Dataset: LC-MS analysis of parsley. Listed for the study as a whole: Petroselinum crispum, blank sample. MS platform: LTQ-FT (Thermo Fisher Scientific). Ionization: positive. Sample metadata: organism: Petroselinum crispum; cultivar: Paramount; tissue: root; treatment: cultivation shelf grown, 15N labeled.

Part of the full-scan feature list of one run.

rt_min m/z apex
5.06 517.7182 1.3e4
5.06 519.2122 1.2e4
5.06 516.9732 1.1e4
5.90 199.9876 2.5e4
6.02 227.9824 1.7e4
6.08 199.0291 1.3e4
6.44 391.2834 1.8e4
6.72 324.2064 4.6e4
7.44 198.1849 1.4e4
8.62 436.3412 1.9e4
9.69 654.9154 8.2e4
9.69 310.9759 4.9e4
9.77 518.8371 8.3e4
9.84 611.8783 1.3e5
9.84 682.9116 1.2e5
9.84 667.4198 1.1e5
9.84 328.9863 8.7e4
9.84 502.4557 8.6e4
9.84 388.4745 8.1e4
9.84 164.0668 7.9e4
9.90 1124.1074 1.5e5
9.90 453.9480 1.5e5
9.90 667.9117 1.3e5
9.90 712.9029 1.3e5
9.90 675.7543 1.3e5
9.90 378.9956 1.3e5
9.90 511.9396 1.1e5
9.90 458.9662 1.1e5
9.90 146.0296 7.7e4
9.90 311.9712 7.4e4
9.96 510.9402 1.4e5
9.96 595.9231 1.2e5
9.96 174.0245 1.1e5
9.96 496.9387 1.1e5
9.96 355.9796 1.1e5
9.96 495.9455 1.0e5
9.96 458.4642 9.0e4
9.96 796.8837 8.9e4
9.96 283.0253 8.8e4
9.96 633.9168 8.5e4
